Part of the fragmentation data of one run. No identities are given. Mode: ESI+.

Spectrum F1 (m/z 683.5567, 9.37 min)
medium (5-20%) | 333.288,349.286,352.285,367.296,368.283,383.292,386.307,403.318
large (above 20% of base peak) | 351.299,355.284,356.288,369.311,385.307,683.555

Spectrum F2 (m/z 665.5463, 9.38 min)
medium (5-20%) | 352.287,369.308,377.318,378.302,395.324,662.517
large (above 20% of base peak) | 331.277,349.284,350.274,351.299,367.297,368.301,385.307,665.548

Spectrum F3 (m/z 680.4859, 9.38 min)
small (below 5%) | 339.301,350.270,368.280,369.307,403.315
medium (5-20%) | 239.236,313.275,349.284,351.299,367.295,385.305
large (above 20% of base peak) | 355.284,356.287

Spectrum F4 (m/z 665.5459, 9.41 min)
medium (5-20%) | 353.291,368.295,370.315,378.304,395.326
large (above 20% of base peak) | 331.273,333.290,349.286,350.271,351.301,352.287,367.295,369.311,665.545

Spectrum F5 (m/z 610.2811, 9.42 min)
small (below 5%) | 281.155
medium (5-20%) | 189.127,217.157,296.210,356.116,357.117,443.294,610.280
large (above 20% of base peak) | 295.206

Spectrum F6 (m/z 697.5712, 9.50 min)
medium (5-20%) | 237.220,333.289,334.291,370.316,383.293,387.316,396.338,553.475,694.568,695.555
large (above 20% of base peak) | 351.300,352.289,369.310,697.572

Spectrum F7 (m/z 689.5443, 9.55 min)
small (below 5%) | 211.208,351.280,392.293,671.529
medium (5-20%) | 377.309,552.464,576.476,672.523,686.554,687.501
large (above 20% of base peak) | 391.294,551.467,575.462,689.543

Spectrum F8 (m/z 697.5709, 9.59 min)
medium (5-20%) | 285.013,377.311
large (above 20% of base peak) | 254.245,333.294,351.303,352.285,355.069,369.312,378.320,383.287,396.321,694.589,695.573,697.574

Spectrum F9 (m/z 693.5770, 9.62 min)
medium (5-20%) | 351.305,369.313,379.298,576.467
large (above 20% of base peak) | 359.306,377.316,378.305,395.326,396.326,413.336,551.460,690.547,691.548,693.577

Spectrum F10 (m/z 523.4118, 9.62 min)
medium (5-20%) | 191.114,209.117,210.121,224.237,240.232,250.145,270.240,285.289,441.794,466.349,505.400,520.491,521.408
large (above 20% of base peak) | 523.412

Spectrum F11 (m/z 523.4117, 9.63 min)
medium (5-20%) | 191.107,224.236,250.146,251.170,271.250,278.135,296.150,505.401,506.406,520.400,520.487,521.404,521.483
large (above 20% of base peak) | 523.412

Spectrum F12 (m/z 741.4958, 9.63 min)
small (below 5%) | 345.278,580.358,594.385,599.475,699.445,721.518,739.665
medium (5-20%) | 551.504,552.511,697.440,698.452,720.528,722.523
large (above 20% of base peak) | 741.497

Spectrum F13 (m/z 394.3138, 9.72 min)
medium (5-20%) | 183.159,184.172,212.201,234.228,237.224,249.253,251.232,268.306,282.324,310.307,337.335,350.349,392.291
large (above 20% of base peak) | 392.388

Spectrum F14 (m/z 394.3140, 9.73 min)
small (below 5%) | 221.108,276.277,311.312,392.306
medium (5-20%) | 191.181,217.160,219.214,224.212,226.215,275.273
large (above 20% of base peak) | 310.311,392.389

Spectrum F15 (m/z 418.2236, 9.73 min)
medium (5-20%) | 203.052,226.152,227.139,293.119,297.285,303.129,321.148,342.227,371.244,397.411,398.417
large (above 20% of base peak) | 167.994,416.420,418.223

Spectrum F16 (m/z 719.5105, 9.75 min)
medium (5-20%) | 251.241,325.274,367.284,454.221,576.506
large (above 20% of base peak) | 381.299,453.214,551.501,575.505,577.483,578.485,579.357,593.378,719.512

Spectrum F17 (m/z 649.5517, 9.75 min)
large (above 20% of base peak) | 205.196,235.207,323.271,333.289,337.283,341.279,349.283,350.270,351.302,355.294,367.297,368.287,647.412,647.493

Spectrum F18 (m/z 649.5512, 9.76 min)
large (above 20% of base peak) | 323.273,331.277,337.285,338.267,341.278,349.285,350.270,351.297,352.285,355.293,367.296,647.406,647.483,649.552

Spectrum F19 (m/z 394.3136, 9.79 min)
medium (5-20%) | 169.991,175.151,200.048,217.166,226.122,226.216,237.109,250.051,275.247,392.214
large (above 20% of base peak) | 275.275,293.286,310.310,392.389

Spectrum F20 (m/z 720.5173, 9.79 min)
medium (5-20%) | 265.253,325.274,353.272,368.288,718.441
large (above 20% of base peak) | 381.299,382.311,453.221,577.485,578.485,579.357,580.361,593.376,594.379

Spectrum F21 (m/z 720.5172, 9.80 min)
medium (5-20%) | 327.078,339.286,382.304,454.222,467.233,578.482,579.361,579.489,594.388
large (above 20% of base peak) | 381.298,453.216,577.486,593.378,720.526

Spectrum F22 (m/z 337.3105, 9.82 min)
small (below 5%) | 189.159,274.269,282.096
medium (5-20%) | 168.993,175.161,221.193,229.154,256.989,257.267,263.230,294.315
large (above 20% of base peak) | 256.264

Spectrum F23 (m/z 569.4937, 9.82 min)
large (above 20% of base peak) | 173.133,224.240,261.228,270.243,282.274,300.266,333.304,334.298,351.302,352.280,369.309,494.320,566.558,567.558

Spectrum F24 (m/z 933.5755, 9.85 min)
small (below 5%) | 504.200,575.504,779.658,930.745,931.555,931.663
medium (5-20%) | 217.104,639.281,817.553,901.546,902.552,931.584,931.986
large (above 20% of base peak) | 933.569

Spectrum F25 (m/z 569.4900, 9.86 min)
large (above 20% of base peak) | 187.145,224.244,270.255,271.250,291.034,294.241,311.305,312.350,351.305,352.285,373.306,485.313,566.561,567.565

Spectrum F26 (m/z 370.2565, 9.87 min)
small (below 5%) | 190.068,232.116,258.131,260.153,261.157,284.292,287.166,368.405
medium (5-20%) | 204.077,218.101,285.300,286.161,300.181
large (above 20% of base peak) | 370.257

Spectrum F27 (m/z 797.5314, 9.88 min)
small (below 5%) | 217.153,311.191,339.292,392.317
medium (5-20%) | 184.076,301.303,361.152,425.224,439.312,473.168,794.704,795.606
large (above 20% of base peak) | 795.516,797.530

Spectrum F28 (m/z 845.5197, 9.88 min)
medium (5-20%) | 296.815,366.368,586.361,667.562,776.471
large (above 20% of base peak) | 220.073,340.170,543.347,544.354,585.360,603.365,629.391,687.415,808.005

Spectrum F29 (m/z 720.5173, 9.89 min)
medium (5-20%) | 355.285,356.287,369.294,381.298,395.317,396.316,453.219,551.505,579.359,579.497,593.379,720.519
large (above 20% of base peak) | 367.285,368.285

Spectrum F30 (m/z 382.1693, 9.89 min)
small (below 5%) | 200.968
medium (5-20%) | 201.962,284.296,285.298,380.392
large (above 20% of base peak) | 199.966,298.310

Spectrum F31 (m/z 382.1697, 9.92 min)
small (below 5%) | 300.316
medium (5-20%) | 380.391
large (above 20% of base peak) | 199.966,298.311,299.313

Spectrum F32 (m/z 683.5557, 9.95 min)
medium (5-20%) | 235.208,339.302,350.269,351.270,369.289,681.580
large (above 20% of base peak) | 331.275,349.284,367.296,368.284,385.307,386.306,403.319,683.557

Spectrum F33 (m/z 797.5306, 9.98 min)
small (below 5%) | 231.145,272.098,308.302,357.180,409.202,439.221,777.505,794.633
medium (5-20%) | 197.083,779.522,781.527,793.483,795.513
large (above 20% of base peak) | 797.530

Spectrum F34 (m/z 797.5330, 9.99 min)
small (below 5%) | 423.228,458.335,491.275,628.413,631.264,755.513,765.510,779.541,795.705
medium (5-20%) | 184.069,597.390,780.550,795.522
large (above 20% of base peak) | 797.532

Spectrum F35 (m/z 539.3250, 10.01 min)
medium (5-20%) | 229.054,274.086,290.266,292.099,293.102,336.341,373.174,484.376,522.507,537.442,537.532
large (above 20% of base peak) | 291.100,536.515,539.329

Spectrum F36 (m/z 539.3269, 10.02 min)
medium (5-20%) | 182.186,284.300,300.074,334.310,357.061,499.294,501.294,536.505,536.620,537.620
large (above 20% of base peak) | 291.099,373.173,537.516,539.327

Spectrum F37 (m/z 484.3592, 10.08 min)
medium (5-20%) | 187.150,217.164,221.118,227.059,246.090,372.279,399.252,408.326,465.383,481.389,482.413,482.471
large (above 20% of base peak) | 207.117,220.114

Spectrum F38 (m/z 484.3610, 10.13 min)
medium (5-20%) | 208.118,229.193,245.193,336.323,372.150,386.309,402.239,403.324,414.305,422.441,425.395
large (above 20% of base peak) | 207.117,220.115,482.480

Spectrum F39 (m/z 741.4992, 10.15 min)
small (below 5%) | 197.082,239.054,303.155,551.511,552.515,581.367,594.373,601.472,655.407,720.509,720.527,721.525,738.627
large (above 20% of base peak) | 741.497

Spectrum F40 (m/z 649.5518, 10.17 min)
medium (5-20%) | 190.124,323.266,338.270
large (above 20% of base peak) | 286.141,331.275,337.286,349.286,350.272,367.297,378.230,385.306,397.340,646.254,647.253

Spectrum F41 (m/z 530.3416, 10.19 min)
small (below 5%) | 251.043,281.174,283.262,293.176,318.224,320.205,401.220,402.188
medium (5-20%) | 278.154,334.214,335.228,336.234,474.273
large (above 20% of base peak) | 530.340

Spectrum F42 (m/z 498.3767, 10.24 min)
medium (5-20%) | 169.989,208.118,223.115,240.218,241.105,301.103,318.024,335.219,451.348,495.472,495.570,498.372
large (above 20% of base peak) | 207.117,496.486

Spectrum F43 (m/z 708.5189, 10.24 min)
medium (5-20%) | 239.236,282.280,313.269,348.289,356.289,375.301,413.274,705.542,706.553
large (above 20% of base peak) | 355.285,411.323,565.485,566.487,708.520

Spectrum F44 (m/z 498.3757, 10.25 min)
small (below 5%) | 195.050,228.143,239.090,298.216,341.330,495.288
medium (5-20%) | 223.113,240.103,436.486,480.454,495.602
large (above 20% of base peak) | 207.115,208.120,496.483

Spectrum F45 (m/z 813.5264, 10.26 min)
medium (5-20%) | 612.405,619.352,672.426
large (above 20% of base peak) | 553.316,603.361,611.411,653.420,654.424,655.441,671.431,689.433,755.477,811.541,813.520

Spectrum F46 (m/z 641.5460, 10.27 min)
medium (5-20%) | 211.064,229.072,305.294,309.290,323.272,324.262,353.288,370.320,387.326
large (above 20% of base peak) | 333.290,351.300,352.286,369.310,641.551

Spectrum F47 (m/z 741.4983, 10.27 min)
small (below 5%) | 195.004,234.152,309.278,311.299,395.404,580.506,699.457,720.527,737.559
medium (5-20%) | 197.082,346.255,394.402,551.504
large (above 20% of base peak) | 741.498

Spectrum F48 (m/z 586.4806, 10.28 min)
small (below 5%) | 173.133,185.133,198.134,265.194,332.297,334.195,368.266,583.482,584.466,584.578,584.607
medium (5-20%) | 583.522,584.518
large (above 20% of base peak) | 586.482

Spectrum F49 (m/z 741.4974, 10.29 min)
medium (5-20%) | 197.081,308.148,309.273,311.295,346.259,381.305,394.411,454.218,551.500,601.483,721.517,739.496,739.596
large (above 20% of base peak) | 741.500

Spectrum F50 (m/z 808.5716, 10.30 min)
medium (5-20%) | 175.149,213.164,339.301,453.312,551.297,591.444,611.420,625.422,721.888,755.498,806.551,806.620
large (above 20% of base peak) | 197.081,215.177

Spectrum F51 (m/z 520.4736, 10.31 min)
small (below 5%) | 198.161,387.280,442.821,489.511
medium (5-20%) | 238.252,262.960,271.243,390.197,394.409,474.477,518.484
large (above 20% of base peak) | 224.237,225.239,270.239

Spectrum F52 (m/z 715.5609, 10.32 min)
medium (5-20%) | 315.184,405.261,414.277,539.417,572.408,712.664
large (above 20% of base peak) | 417.303,573.489,601.482,602.480,712.529,713.479,713.539,715.562

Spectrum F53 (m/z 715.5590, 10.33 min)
medium (5-20%) | 303.226,413.269,417.312,418.313,602.473,711.532,712.391,712.595,713.465,713.538,713.650
large (above 20% of base peak) | 601.480,712.533,715.561

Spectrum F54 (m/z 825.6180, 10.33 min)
medium (5-20%) | 622.399
large (above 20% of base peak) | 288.163,306.169,334.167,343.168,352.180,353.179,473.302,509.266,529.365,566.351,754.496,755.500,823.635

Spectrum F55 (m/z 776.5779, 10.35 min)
large (above 20% of base peak) | 197.080,199.072,199.152,241.081,279.139,299.066,342.021,355.067,593.378,711.528,719.523,721.479,737.546,773.395

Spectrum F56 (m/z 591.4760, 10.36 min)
medium (5-20%) | 177.068,215.176,224.236,265.180,309.321,354.353,409.237,540.449,588.331,589.333,589.438,589.556
large (above 20% of base peak) | 588.547,591.472

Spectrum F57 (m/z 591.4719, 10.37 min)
medium (5-20%) | 179.172,187.148,219.167,310.305,461.361,465.458,573.465,574.475,588.481,589.445,589.553,589.662
large (above 20% of base peak) | 588.547,591.473

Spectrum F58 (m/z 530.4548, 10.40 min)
medium (5-20%) | 224.237,243.140,292.228,365.253,402.232,431.226,432.225,433.234,445.422,527.413,527.524,528.521
large (above 20% of base peak) | 430.223,530.458

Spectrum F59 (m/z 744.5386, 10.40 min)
medium (5-20%) | 195.001,197.081,251.089,326.156,601.479,632.413,684.515,685.520,699.456
large (above 20% of base peak) | 308.149,605.516,741.492,742.506,744.537

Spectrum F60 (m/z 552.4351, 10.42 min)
small (below 5%) | 208.173,224.246,225.240,231.910,256.260,280.267,355.075,370.169,415.261,509.871
medium (5-20%) | 549.520
large (above 20% of base peak) | 550.537,550.625,552.435

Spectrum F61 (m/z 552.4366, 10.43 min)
small (below 5%) | 168.998,233.064,270.246,280.258,284.300,318.027,399.367,531.483
medium (5-20%) | 378.205,414.223,455.421
large (above 20% of base peak) | 550.533,550.629,552.433

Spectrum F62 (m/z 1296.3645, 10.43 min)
medium (5-20%) | 373.088,431.088
large (above 20% of base peak) | 299.063,355.070,356.071,357.068,359.027,371.102,372.104,429.091,430.091,445.119,446.120,503.108

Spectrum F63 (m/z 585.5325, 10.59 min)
small (below 5%) | 205.073,247.249,257.102,259.253,342.388,360.317,541.459,582.594
medium (5-20%) | 322.306,336.326,339.336,353.356,583.500
large (above 20% of base peak) | 585.531

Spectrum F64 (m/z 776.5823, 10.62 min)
medium (5-20%) | 221.116,235.099,239.199,257.228,351.312,493.226,712.535,720.451,739.513
large (above 20% of base peak) | 195.101,197.080,711.536,774.577,776.583

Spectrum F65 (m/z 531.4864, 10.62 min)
medium (5-20%) | 189.165,207.108,238.252,238.275,272.203,273.144,293.276,309.284,346.224,404.212,436.413,528.456,529.455
large (above 20% of base peak) | 531.482

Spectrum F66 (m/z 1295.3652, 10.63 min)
medium (5-20%) | 357.066,373.097,430.088,446.121,447.111,503.100
large (above 20% of base peak) | 299.063,355.069,356.071,359.026,371.101,372.104,429.091,445.120

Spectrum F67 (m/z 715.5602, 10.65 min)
small (below 5%) | 399.303,418.309,698.528,699.548
medium (5-20%) | 413.269,414.277,417.308,574.493,602.483,711.524,713.527
large (above 20% of base peak) | 601.481,712.528,715.560

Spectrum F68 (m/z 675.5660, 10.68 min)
medium (5-20%) | 237.222,294.283,325.274,339.330,359.308,373.278,374.294,397.342,672.656
large (above 20% of base peak) | 377.317,535.468,536.469,672.534,673.542

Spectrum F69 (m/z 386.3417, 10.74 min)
medium (5-20%) | 185.048,216.140,217.144,218.150,231.164,258.185,294.080,299.053,311.265,328.292,331.276,358.354,384.354
large (above 20% of base peak) | 386.341

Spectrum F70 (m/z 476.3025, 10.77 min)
medium (5-20%) | 168.997,179.185,190.075,322.213,444.378,473.270,474.488
large (above 20% of base peak) | 167.994,474.418,476.298

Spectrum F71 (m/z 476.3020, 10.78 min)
small (below 5%) | 443.275
medium (5-20%) | 168.993,226.002,243.223,396.416,447.461,460.362,473.273
large (above 20% of base peak) | 167.996

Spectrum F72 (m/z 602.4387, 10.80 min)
medium (5-20%) | 199.142,322.309,324.326,341.351,350.335,368.367,406.965,414.404
large (above 20% of base peak) | 207.116,339.338,340.343,367.366,599.555,600.552

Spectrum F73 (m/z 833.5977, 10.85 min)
medium (5-20%) | 206.141,351.296,369.315,447.327,545.364,668.574,695.557,830.462,830.555,831.602
large (above 20% of base peak) | 215.164,370.313,667.558,689.544

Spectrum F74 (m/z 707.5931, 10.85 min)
medium (5-20%) | 255.162,396.330
large (above 20% of base peak) | 192.175,355.284,377.328,378.317,395.324,413.271,563.492,590.477,703.565,704.561,705.579,707.591

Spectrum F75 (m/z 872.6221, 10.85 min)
small (below 5%) | 255.973,331.205,344.155,543.470,868.698
medium (5-20%) | 283.265,341.177,362.159,595.365,711.535,813.590,869.803
large (above 20% of base peak) | 870.616,872.627

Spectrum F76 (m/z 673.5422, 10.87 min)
medium (5-20%) | 388.329,451.224,559.468
large (above 20% of base peak) | 335.301,352.294,353.305,370.315,371.315,535.467,654.501,655.507,670.572,671.532,671.669

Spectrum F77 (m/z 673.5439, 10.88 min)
large (above 20% of base peak) | 352.300,353.307,354.303,355.297,370.311,371.322,372.320,535.472,655.512,670.580,670.615,671.528,671.641,673.547

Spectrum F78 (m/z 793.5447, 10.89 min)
small (below 5%) | 790.584
medium (5-20%) | 619.517
large (above 20% of base peak) | 617.512,618.517,793.546

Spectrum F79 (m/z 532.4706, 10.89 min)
medium (5-20%) | 211.131,294.243,400.293,436.387,436.414,439.265,447.361,493.179,512.507,514.366,529.439,530.459,530.499
large (above 20% of base peak) | 532.477

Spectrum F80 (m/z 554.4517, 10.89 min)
small (below 5%) | 236.248,251.199,253.077,303.027,320.915,440.254,534.490,538.477,545.892,551.502,552.545,552.629
medium (5-20%) | 551.634
large (above 20% of base peak) | 554.452

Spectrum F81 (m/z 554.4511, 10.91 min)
small (below 5%) | 215.051,226.251,229.197,298.341,339.869,483.369,507.488,551.543
medium (5-20%) | 225.042,270.235,551.642,552.553,552.640
large (above 20% of base peak) | 554.451

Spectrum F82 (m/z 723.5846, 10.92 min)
large (above 20% of base peak) | 251.233,365.314,375.296,411.320,561.486,562.487,579.503,583.351,583.470,584.479,719.548,720.569,721.574,723.581

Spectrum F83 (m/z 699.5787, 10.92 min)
medium (5-20%) | 340.303,350.269,369.302,680.573
large (above 20% of base peak) | 339.301,349.284,367.296,368.284,385.307,386.306,403.312,561.488,562.483,697.574

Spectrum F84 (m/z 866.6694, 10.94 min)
medium (5-20%) | 231.133,243.209,303.063,306.259,362.159,719.564,864.576,864.746
large (above 20% of base peak) | 305.251,307.265,308.265,360.136,380.170,668.555

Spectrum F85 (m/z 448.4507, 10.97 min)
medium (5-20%) | 217.097,226.220,321.217,350.343,367.342,428.978,445.451,446.278,446.373
large (above 20% of base peak) | 366.366,448.447

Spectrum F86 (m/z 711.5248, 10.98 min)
small (below 5%) | 321.242,343.225,359.302,378.300,395.327,400.340,694.522,697.553,708.574,709.645
medium (5-20%) | 414.277,601.481
large (above 20% of base peak) | 413.276,711.529

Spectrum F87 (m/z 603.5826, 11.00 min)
small (below 5%) | 259.240
medium (5-20%) | 337.329,354.358,601.548
large (above 20% of base peak) | 336.329,353.353,600.551

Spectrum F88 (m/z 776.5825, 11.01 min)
medium (5-20%) | 177.095,198.082,203.176,231.102,235.094,235.148,237.110,712.525,737.543,738.539,774.625,776.586
large (above 20% of base peak) | 197.081,711.525

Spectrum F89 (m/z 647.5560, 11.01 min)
medium (5-20%) | 237.224,304.261,331.282,349.283,367.299,385.307,633.560
large (above 20% of base peak) | 333.288,351.300,352.284,369.310,387.317,397.341,647.552

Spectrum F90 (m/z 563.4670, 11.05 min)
medium (5-20%) | 324.147,379.195,457.273,477.427,529.452,561.136,561.339
large (above 20% of base peak) | 209.119,210.127,237.110,259.234,560.514,561.493,561.527

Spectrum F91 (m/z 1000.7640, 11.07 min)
small (below 5%) | 309.271
medium (5-20%) | 1000.774
large (above 20% of base peak) | 307.264,308.265

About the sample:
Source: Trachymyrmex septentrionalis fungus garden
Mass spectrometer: maXis
Study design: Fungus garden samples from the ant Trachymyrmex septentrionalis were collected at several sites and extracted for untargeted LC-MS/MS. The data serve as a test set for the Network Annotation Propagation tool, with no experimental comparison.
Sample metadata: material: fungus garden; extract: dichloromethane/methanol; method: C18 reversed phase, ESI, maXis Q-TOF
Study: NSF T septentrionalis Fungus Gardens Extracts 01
